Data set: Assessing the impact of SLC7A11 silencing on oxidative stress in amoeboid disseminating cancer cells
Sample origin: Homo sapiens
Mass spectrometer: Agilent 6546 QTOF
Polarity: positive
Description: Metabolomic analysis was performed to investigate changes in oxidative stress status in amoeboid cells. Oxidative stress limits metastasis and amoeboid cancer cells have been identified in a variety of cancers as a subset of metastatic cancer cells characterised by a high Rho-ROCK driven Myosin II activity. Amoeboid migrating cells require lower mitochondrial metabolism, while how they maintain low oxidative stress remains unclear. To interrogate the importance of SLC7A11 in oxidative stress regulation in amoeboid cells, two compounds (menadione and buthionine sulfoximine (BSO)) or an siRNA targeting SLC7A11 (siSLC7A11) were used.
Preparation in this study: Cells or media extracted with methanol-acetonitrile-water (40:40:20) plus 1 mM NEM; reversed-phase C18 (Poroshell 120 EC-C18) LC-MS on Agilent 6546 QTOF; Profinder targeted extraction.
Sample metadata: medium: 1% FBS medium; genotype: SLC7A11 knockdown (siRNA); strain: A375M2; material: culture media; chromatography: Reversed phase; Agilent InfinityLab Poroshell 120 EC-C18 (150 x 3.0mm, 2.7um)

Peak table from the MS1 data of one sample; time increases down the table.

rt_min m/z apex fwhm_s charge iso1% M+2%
6.60 111.062 1.1e4 25 - - -
6.61 310.078 3.3e4 12 - - -
6.61 933.109 1.3e4 20 1 42 15
6.61 278.081 7.3e3 29 - - -
6.61 880.292 7.2e3 22 - - -
6.61 471.057 7.0e3 18 - - -
6.61 277.097 6.8e3 27 - - -
6.61 138.054 6.1e3 25 - - -
6.61 277.090 6.1e3 20 - - -
6.63 228.104 1.8e4 21 - - -
6.63 249.083 1.5e4 31 - - -
6.63 244.127 9.4e3 23 - - -
6.63 153.065 6.2e3 13 - - -
6.65 661.994 3.5e4 25 1 20 -
6.65 250.102 1.2e4 26 - - -
6.65 780.127 8.1e3 27 - - -
6.66 955.088 1.2e4 26 - - -
6.66 741.169 1.1e4 19 1 34 48
6.66 543.237 8.9e3 15 - - -
6.66 646.021 8.2e3 28 - - -
6.66 445.005 7.5e3 13 - - -
6.66 1242.170 6.9e3 18 1 44 -
6.68 254.112 3.3e4 28 - - -
6.68 182.043 3.2e4 25 - - -
6.68 136.038 2.1e4 19 - - -
6.68 150.054 2.0e4 6 - - -
6.68 139.085 1.6e4 21 - - -
6.68 102.054 1.4e4 29 - - -
6.68 101.070 9.2e3 27 - - -
6.68 1072.220 8.2e3 21 1 47 -
6.68 880.295 7.9e3 11 1 53 -
6.68 836.321 6.5e3 18 1 54 -
6.70 852.298 3.6e4 15 1 43 13
6.70 470.055 2.6e4 26 - - -
6.70 167.080 1.8e4 28 - - -
6.70 1066.207 1.1e4 18 1 45 -
6.70 874.273 9.5e3 21 1 53 -
6.70 785.143 9.5e3 29 - - -
6.70 1050.235 8.3e3 20 1 54 -
6.71 213.085 2.0e4 10 1 18 -
6.71 108.043 2.0e4 20 - - -
6.71 123.067 1.8e4 5 - - -
6.71 540.157 1.5e4 8 1 24 -
6.71 112.038 1.2e4 23 - - -
6.71 105.044 1.1e4 6 - - -
6.71 107.072 1.0e4 5 - - -
6.71 122.059 8.5e3 8 - - -
6.71 890.245 8.5e3 21 1 37 -
6.71 552.237 7.4e3 7 - - -
6.71 154.049 6.6e3 18 - - -
6.71 113.022 6.1e3 24 - - -
6.73 231.096 3.9e4 10 1 15 -
6.73 603.166 1.7e4 27 1 29 -
6.73 157.096 1.5e4 11 - - -
6.73 137.045 8.3e3 5 - - -
6.73 143.088 7.5e3 25 - - -
6.75 229.153 4.0e4 10 1 13 -
6.75 111.054 2.2e4 12 - - -
6.75 574.216 1.0e4 8 1 34 -
6.75 311.072 7.9e3 16 - - -
6.75 153.039 7.3e3 4 - - -
6.76 164.080 3.3e4 10 1 11 -
6.76 241.153 2.7e4 26 1 16 -
6.76 120.055 2.4e4 11 - - -
6.76 108.055 2.3e4 10 - - -
6.76 139.049 1.5e4 11 - - -
6.76 207.122 1.3e4 11 - - -
6.76 304.184 1.1e4 5 - - -
6.76 138.101 1.0e4 12 - - -
6.76 766.146 9.7e3 7 1 47 -
6.76 121.039 7.4e3 11 - - -
6.76 155.067 7.4e3 11 - - -
6.76 202.178 6.9e3 7 - - -
6.76 861.297 6.5e3 7 - - -
6.78 204.133 1.9e4 5 - - -
6.78 263.112 1.4e4 10 - - -
6.78 590.184 1.3e4 6 1 30 -
6.78 785.187 8.5e3 4 - - -
6.78 218.090 8.2e3 6 - - -
6.78 596.197 6.9e3 7 - - -
6.78 135.054 6.6e3 13 - - -
6.78 107.059 6.5e3 11 - - -
6.80 495.031 2.3e4 8 1 15 -
6.80 514.074 1.9e4 5 1 17 -
6.80 112.086 1.3e4 10 - - -
6.80 498.107 1.2e4 5 - - -
6.80 593.259 1.2e4 6 1 27 -
6.80 609.227 8.4e3 4 - - -
6.80 690.035 6.3e3 5 - - -
6.81 197.127 4.7e4 6 1 13 -
6.81 256.175 3.0e4 6 1 14 -
6.81 258.142 2.9e4 7 1 14 -
6.81 158.091 2.8e4 6 - - -
6.81 175.117 2.4e4 6 - - -
6.81 116.070 1.4e4 7 - - -
6.81 174.110 1.4e4 6 - - -
6.81 142.085 1.4e4 7 - - -
6.81 344.128 1.3e4 6 - - -
6.81 213.122 1.2e4 7 - - -
6.81 621.302 1.1e4 4 - - -
6.81 224.101 1.0e4 7 - - -
6.81 618.225 9.7e3 4 - - -
6.81 196.124 9.2e3 7 - - -
6.81 602.258 9.1e3 4 - - -
6.81 319.072 8.7e3 5 - - -
6.81 169.132 8.6e3 7 - - -
6.81 114.101 8.5e3 7 - - -
6.81 254.159 8.2e3 6 - - -
6.81 304.136 8.1e3 6 - - -
6.81 520.089 6.5e3 4 - - -
6.81 300.434 6.2e3 4 - - -
6.81 338.114 6.1e3 5 - - -
6.83 170.099 1.2e4 9 - - -
6.83 517.013 7.0e3 7 - - -
6.85 325.086 2.7e4 6 1 17 -
6.85 450.162 9.3e3 6 1 35 -
6.86 367.991 2.2e4 6 - - -
6.86 216.053 2.1e4 12 - - -
6.86 242.915 1.4e4 6 - - -
6.86 176.064 1.3e4 7 - - -
6.86 330.032 1.3e4 7 1 26 -
6.86 301.075 1.3e4 5 - - -
6.86 434.842 1.1e4 7 - - -
6.86 202.923 1.0e4 7 - - -
6.86 200.075 8.7e3 13 - - -
6.86 174.122 8.5e3 7 - - -
6.86 440.859 8.2e3 5 - - -
6.86 768.345 8.2e3 4 - - -
6.86 383.959 8.1e3 6 - - -
6.86 237.083 7.9e3 12 - - -
6.86 456.824 7.0e3 5 - - -
6.88 193.095 4.1e4 8 1 11 -
6.88 220.933 3.4e4 6 - - -
6.88 198.951 3.3e4 7 - - -
6.88 412.861 2.3e4 7 - - -
6.88 154.083 2.2e4 4 - - -
6.88 285.163 2.0e4 7 - - -
6.88 416.257 1.8e4 6 1 37 -
6.88 170.048 1.7e4 10 - - -
6.88 499.086 1.6e4 6 1 25 -
6.88 477.104 1.4e4 6 - - -
6.88 418.877 1.0e4 6 - - -
6.88 396.895 9.4e3 10 - - -
6.88 193.106 7.9e3 14 - - -
6.88 426.151 7.7e3 5 - - -
6.88 153.021 7.4e3 8 - - -
6.88 374.913 7.3e3 9 - - -
6.88 454.216 7.0e3 5 - - -
6.88 610.804 7.0e3 6 - - -
6.88 286.166 6.8e3 7 - - -
6.88 588.824 5.9e3 7 - - -
6.90 285.103 4.6e4 6 1 16 -
6.90 267.143 3.1e4 6 1 20 -
6.90 204.133 1.8e4 5 - - -
6.90 239.101 1.7e4 10 - - -
6.90 352.014 9.3e3 7 - - -
6.90 463.115 7.6e3 8 - - -
6.90 312.103 6.4e3 4 - - -
6.91 112.050 2.8e4 5 - - -
6.91 204.061 1.4e4 5 - - -
6.91 290.121 1.1e4 5 - - -
6.91 607.982 9.3e3 8 - - -
6.91 137.044 8.9e3 8 - - -
6.91 316.134 7.2e3 9 - - -
6.91 623.948 6.8e3 7 - - -
6.91 432.021 6.0e3 7 - - -
6.93 121.064 4.7e4 5 - - -
6.93 105.044 2.9e4 5 - - -
6.93 103.053 2.6e4 5 - - -
6.93 351.120 2.1e4 5 - - -
6.93 137.058 2.0e4 5 - - -
6.93 395.989 1.6e4 6 - - -
6.93 586.000 1.5e4 8 - - -
6.93 302.121 1.3e4 7 - - -
6.93 113.070 1.2e4 7 - - -
6.93 482.214 1.1e4 5 - - -
6.93 426.004 8.3e3 6 - - -
6.95 107.048 3.3e4 5 - - -
6.95 404.023 3.3e4 6 1 21 12
6.95 410.039 2.8e4 8 1 23 16
6.95 118.064 2.7e4 5 - - -
6.95 151.982 2.1e4 6 - - -
6.95 449.161 2.0e4 7 1 17 -
6.95 427.179 2.0e4 7 1 24 -
6.95 601.967 1.6e4 7 - - -
6.95 288.106 1.4e4 6 - - -
6.95 535.116 1.1e4 6 1 32 -
6.95 260.195 1.1e4 4 - - -
6.95 117.056 1.0e4 5 - - -
6.95 585.094 9.0e3 4 - - -
6.95 951.069 8.9e3 6 - - -
6.95 306.114 7.9e3 7 - - -
6.95 108.080 7.3e3 5 - - -
6.95 967.032 6.8e3 4 - - -
6.95 791.072 6.8e3 4 - - -
6.95 491.141 6.5e3 5 - - -
6.95 973.051 6.3e3 5 - - -
6.95 755.945 6.2e3 7 - - -
6.96 330.200 4.5e4 5 1 21 -
6.96 276.142 3.7e4 12 1 15 -
6.96 201.068 3.0e4 6 1 13 -
6.96 579.985 2.9e4 7 1 20 15
6.96 320.070 2.7e4 6 1 22 -
6.96 122.026 2.2e4 6 - - -
6.96 126.000 2.1e4 5 - - -
6.96 256.164 2.1e4 7 1 16 -
6.96 332.190 1.9e4 10 - - -
6.96 769.090 1.5e4 5 1 37 -
6.96 120.010 1.5e4 6 - - -
6.96 753.124 1.4e4 5 1 38 27
6.96 731.143 1.3e4 6 - - -
6.96 277.029 1.3e4 7 - - -
6.96 217.062 1.0e4 7 - - -
6.96 775.107 1.0e4 5 - - -
6.96 929.088 9.8e3 7 1 60 48
6.96 215.101 9.2e3 6 - - -
6.96 945.053 8.0e3 5 - - -
6.96 564.016 6.7e3 6 - - -
6.96 777.928 6.7e3 9 - - -
6.96 907.101 6.5e3 4 - - -
6.96 524.188 6.5e3 6 - - -
6.96 230.137 6.2e3 20 - - -
6.98 659.169 1.6e4 7 1 25 -
6.98 697.118 7.2e3 7 - - -
7.00 675.137 3.2e4 5 1 27 -
7.00 310.076 3.1e4 13 - - -
7.00 254.111 2.5e4 7 - - -
7.00 681.152 1.3e4 6 1 36 -
7.00 851.098 1.3e4 6 1 35 -
7.00 108.043 1.2e4 9 - - -
7.00 857.114 8.1e3 7 - - -
7.00 873.080 7.3e3 8 - - -
7.00 138.054 6.1e3 11 - - -
7.01 276.093 2.3e4 11 1 23 -
7.01 852.299 2.2e4 4 1 46 -
7.01 244.127 9.1e3 8 - - -
7.01 227.132 8.2e3 7 - - -
7.01 266.079 7.1e3 7 - - -
7.01 543.236 7.0e3 5 - - -
7.01 250.102 6.9e3 6 - - -
7.01 112.038 6.8e3 11 - - -
7.01 425.185 6.4e3 14 - - -
7.01 472.045 6.2e3 7 - - -
7.03 277.077 3.9e4 12 - - -
7.03 587.198 3.6e4 5 1 29 -
7.03 182.043 3.2e4 7 - - -
7.03 757.146 2.9e4 5 1 34 -
7.03 441.162 2.2e4 14 1 23 -
7.03 492.046 2.2e4 6 1 17 -
7.03 779.125 1.8e4 5 1 25 -
7.03 313.148 1.7e4 6 - - -
7.03 603.165 1.7e4 6 1 40 -
7.03 763.161 1.4e4 5 - - -
7.03 470.056 1.4e4 7 - - -
7.03 136.038 1.3e4 8 - - -
7.03 175.106 1.2e4 7 - - -
7.03 661.992 1.1e4 8 - - -
7.03 249.053 1.0e4 8 - - -
7.03 470.067 9.9e3 5 - - -
7.03 609.182 9.6e3 4 - - -
7.03 152.030 9.5e3 12 - - -
7.03 124.036 8.8e3 10 - - -
7.03 785.142 8.2e3 5 - - -
7.03 801.106 7.3e3 4 - - -
7.03 880.295 7.3e3 4 - - -
7.03 955.087 6.5e3 4 - - -
7.03 668.011 6.4e3 6 - - -
7.03 825.287 6.3e3 4 - - -
7.03 795.093 5.9e3 5 - - -
7.05 508.012 2.2e4 8 - - -
7.05 220.067 1.5e4 4 - - -
7.05 514.028 8.1e3 5 - - -
7.05 228.085 7.7e3 6 - - -
7.05 705.955 6.4e3 5 - - -
7.05 118.085 6.1e3 7 - - -
7.06 574.120 3.9e4 6 1 26 -
7.06 554.173 2.5e4 5 1 28 -
7.06 510.147 1.2e4 5 - - -
7.06 576.153 1.1e4 4 - - -
7.06 560.186 8.5e3 4 - - -
7.06 730.135 8.5e3 5 - - -
7.06 798.275 8.0e3 4 - - -
7.06 538.196 7.7e3 5 - - -
7.06 339.200 7.5e3 6 - - -
7.08 239.101 4.4e4 8 1 14 -
7.08 181.104 3.1e4 11 - - -
7.08 527.162 2.3e4 5 - - -
7.08 481.001 1.4e4 6 - - -
7.08 771.266 1.2e4 4 - - -
7.08 549.144 1.2e4 5 - - -
7.08 229.116 9.3e3 7 - - -
7.08 465.033 6.8e3 4 - - -
7.10 237.130 4.1e4 8 1 18 -
7.10 136.086 3.1e4 7 - - -
7.10 164.080 3.1e4 6 - - -
7.10 108.055 2.4e4 6 - - -
7.10 120.055 1.9e4 8 - - -
7.10 111.054 1.9e4 7 - - -
7.10 325.086 1.4e4 5 - - -
7.10 207.122 1.4e4 6 - - -
7.10 263.112 1.3e4 6 - - -
7.10 139.049 1.3e4 7 - - -
7.10 285.103 1.2e4 7 - - -
7.10 495.031 1.0e4 6 - - -
7.10 138.101 9.1e3 5 - - -
7.10 155.068 8.5e3 5 - - -
7.10 496.970 6.5e3 4 - - -
7.10 112.086 6.4e3 8 - - -
7.10 218.091 6.2e3 6 - - -
7.11 401.163 3.0e4 6 1 19 -
7.11 134.070 2.1e4 7 - - -
7.11 168.062 1.9e4 4 - - -
7.11 423.144 1.7e4 6 1 24 -
7.11 193.105 1.3e4 7 - - -
7.11 160.059 7.2e3 5 - - -
7.11 135.054 7.0e3 7 - - -
7.11 146.059 6.9e3 7 - - -
7.13 170.091 4.4e4 6 1 11 -
7.13 251.148 3.4e4 6 1 17 -
7.13 176.080 1.9e4 6 - - -
7.13 158.959 1.8e4 7 - - -
7.13 178.096 1.1e4 7 - - -
7.13 107.059 8.8e3 9 - - -
7.13 302.169 8.4e3 9 - - -
7.13 104.070 7.8e3 5 - - -
7.13 150.101 6.2e3 5 - - -
7.15 120.010 4.8e4 5 - - -
7.15 404.023 4.5e4 6 1 18 12
7.15 731.144 3.5e4 4 1 29 -
7.15 769.090 3.4e4 5 1 31 24
7.15 100.020 3.4e4 5 - - -
7.15 277.028 3.3e4 5 - - -
7.15 153.064 2.8e4 20 1 12 -
7.15 238.117 2.3e4 7 - - -
7.15 217.062 2.0e4 5 - - -
7.15 284.123 1.9e4 7 - - -
7.15 945.054 1.9e4 5 1 30 -
7.15 213.085 1.5e4 13 - - -
7.15 427.179 1.4e4 5 - - -
7.15 128.015 1.4e4 5 - - -
7.15 907.107 1.2e4 5 - - -
7.15 113.070 1.1e4 14 - - -
7.15 755.948 1.0e4 9 - - -
7.15 1134.157 1.0e4 4 - - -
7.15 241.029 8.9e3 5 - - -
7.15 177.997 8.6e3 4 - - -
7.15 104.999 7.7e3 4 - - -
7.15 141.064 7.5e3 22 - - -
7.15 153.978 6.4e3 4 - - -
7.15 153.996 6.1e3 4 - - -
7.16 165.030 2.3e4 8 - - -
7.16 323.130 2.2e4 8 1 16 -
7.16 753.123 2.0e4 5 1 43 -
7.16 929.087 1.5e4 5 1 35 35
7.16 775.106 1.4e4 6 - - -
7.16 951.068 1.0e4 6 - - -
7.16 967.031 9.9e3 6 - - -
7.16 109.004 9.6e3 8 - - -
7.16 564.009 9.1e3 7 - - -
7.16 791.072 9.1e3 6 - - -
7.16 449.161 8.5e3 5 - - -
7.18 648.126 4.4e4 8 1 23 17
7.18 355.141 2.4e4 6 1 24 -
7.18 601.966 1.8e4 8 - - -
7.18 311.151 1.2e4 9 1 29 79
7.18 632.149 1.2e4 7 - - -
7.18 824.088 8.8e3 8 1 32 -
7.18 761.963 6.8e3 8 - - -
7.20 410.039 4.4e4 7 1 16 -
7.20 144.101 3.5e4 6 - - -
7.20 586.000 1.8e4 8 - - -
7.20 607.982 1.2e4 5 - - -
7.20 354.148 1.1e4 5 - - -
7.20 670.106 8.9e3 5 - - -
7.20 777.928 8.5e3 9 - - -
7.20 846.068 7.9e3 6 - - -
7.20 432.021 7.7e3 5 - - -
7.20 623.948 7.6e3 4 - - -
7.20 799.911 7.1e3 6 - - -
7.20 654.133 6.4e3 7 - - -
7.21 527.162 4.4e4 5 1 28 -
7.21 220.933 4.1e4 5 - - -
7.21 370.126 3.0e4 5 1 18 -
7.21 703.124 3.0e4 6 1 31 -
7.21 249.082 2.6e4 6 - - -
7.21 483.136 2.5e4 6 1 26 -
7.21 725.103 2.4e4 5 1 29 -
7.21 423.134 2.4e4 6 1 35 -
7.21 549.143 2.2e4 5 1 31 -
7.21 511.187 2.1e4 5 1 37 -
7.21 793.246 1.6e4 5 - - -
7.21 574.120 1.6e4 6 - - -
7.21 799.260 1.5e4 6 1 35 -
7.21 656.963 1.4e4 5 - - -
7.21 747.086 1.4e4 5 - - -
7.21 396.895 1.4e4 6 - - -
7.21 815.229 1.3e4 4 - - -
7.21 283.067 1.3e4 5 - - -
7.21 465.033 1.3e4 5 - - -
7.21 658.256 1.1e4 4 - - -
